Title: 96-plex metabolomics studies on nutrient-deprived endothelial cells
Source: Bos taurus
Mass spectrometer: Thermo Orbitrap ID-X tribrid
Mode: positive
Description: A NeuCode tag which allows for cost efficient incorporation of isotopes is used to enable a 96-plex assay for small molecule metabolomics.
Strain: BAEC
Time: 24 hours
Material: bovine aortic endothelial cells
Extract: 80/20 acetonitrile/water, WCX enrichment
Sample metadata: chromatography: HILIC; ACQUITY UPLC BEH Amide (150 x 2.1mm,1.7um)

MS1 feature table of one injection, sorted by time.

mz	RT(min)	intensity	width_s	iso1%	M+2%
240.255	6.77	1.3e5	8	16	91
238.278	6.77	1.1e5	10	-	-
209.137	6.77	1.1e6	9	-	-
244.265	6.78	3.4e5	5	-	-
243.282	6.80	2.3e5	3	-	-
210.140	6.98	1.2e5	11	-	-
245.217	7.02	5.6e5	5	-	-
239.344	7.03	8.0e5	6	9	6
238.356	7.03	3.6e5	5	-	-
244.273	7.03	3.3e5	8	-	-
239.215	7.03	1.2e5	6	-	-
212.122	7.03	5.3e5	6	-	-
215.251	7.03	1.8e5	5	-	-
213.241	7.03	1.6e5	5	-	-
209.237	7.03	1.5e5	8	-	-
211.249	7.03	1.5e5	5	-	-
211.236	7.03	1.1e5	6	-	-
246.259	7.04	3.2e5	6	-	-
245.258	7.04	2.2e5	8	-	-
243.273	7.04	1.8e5	8	-	-
246.256	7.04	1.7e5	6	-	-
249.240	7.04	1.7e5	6	-	-
239.363	7.06	5.4e5	6	-	-
238.278	7.06	3.5e5	8	-	-
239.282	7.06	2.3e5	8	-	-
241.254	7.06	2.3e5	6	-	-
236.266	7.06	2.2e5	6	-	-
237.274	7.06	1.8e5	6	-	-
235.260	7.06	1.7e5	6	-	-
235.263	7.06	1.6e5	5	-	-
237.287	7.06	1.4e5	6	-	-
244.252	7.06	1.4e5	8	-	-
238.338	7.06	1.2e5	6	-	-
207.219	7.06	1.1e5	14	-	-
245.252	7.07	1.4e5	7	-	-
243.280	7.07	1.4e5	6	-	-
243.172	7.09	1.2e5	7	-	-
208.222	7.10	8.7e5	13	-	-
209.226	7.10	5.4e5	5	-	-
211.229	7.10	5.2e5	7	-	-
207.243	7.10	3.9e5	7	-	-
209.192	7.10	2.0e5	4	-	-
243.189	7.12	3.0e5	7	-	-
241.249	7.12	1.6e5	4	-	-
208.219	7.12	9.6e5	13	-	-
210.231	7.12	7.2e5	9	-	-
211.250	7.12	2.7e5	8	-	-
217.145	7.12	2.6e5	11	-	-
210.234	7.14	1.0e6	8	16	41
209.225	7.16	6.6e5	13	-	-
214.259	7.16	3.9e5	13	-	-
244.207	7.17	7.5e5	4	-	-
208.213	7.17	4.6e5	13	15	7
241.207	7.19	6.9e5	4	-	-
241.199	7.19	5.8e5	8	-	-
208.216	7.19	4.4e5	11	-	-
212.122	7.19	3.8e5	10	-	-
241.218	7.20	5.7e5	6	-	-
215.135	7.21	1.2e5	6	-	-
212.244	7.23	1.0e6	6	-	-
215.263	7.24	4.9e5	7	-	-
216.267	7.24	2.1e5	4	-	-
213.263	7.24	1.8e5	16	-	-
217.109	7.24	1.1e5	19	-	-
251.269	7.26	8.7e5	6	-	-
250.224	7.26	5.7e5	11	-	-
251.263	7.26	5.7e5	6	-	-
243.262	7.26	2.1e5	6	-	-
209.226	7.27	1.7e5	13	-	-
217.173	7.27	1.5e5	9	-	-
240.249	7.29	2.8e5	8	-	-
237.279	7.29	2.1e5	13	-	-
239.282	7.29	2.0e5	6	-	-
241.301	7.29	1.8e5	3	-	-
241.174	7.29	2.6e5	5	-	-
243.271	7.29	1.2e5	5	-	-
216.231	7.30	1.6e5	8	-	-
236.276	7.31	5.4e5	16	-	-
236.279	7.31	4.4e5	19	-	-
239.295	7.31	4.1e5	13	-	-
237.284	7.31	4.1e5	20	-	-
237.276	7.31	1.8e5	11	-	-
251.240	7.31	4.5e5	16	-	-
242.261	7.31	2.7e5	6	-	-
244.291	7.31	1.7e5	11	-	-
241.305	7.31	1.2e5	8	-	-
215.259	7.32	4.6e5	13	-	-
217.270	7.32	2.2e5	14	-	-
208.225	7.32	1.8e5	9	-	-
217.145	7.32	1.6e5	23	-	-
211.229	7.32	1.3e5	11	-	-
238.289	7.34	4.9e5	17	-	-
238.278	7.34	3.3e5	14	-	-
238.286	7.34	2.7e5	17	-	-
240.296	7.34	2.4e5	8	-	-
237.272	7.34	2.1e5	6	-	-
241.302	7.34	1.7e5	9	-	-
251.233	7.34	2.7e5	5	-	-
215.257	7.35	3.6e5	20	-	-
212.259	7.35	2.8e5	13	-	-
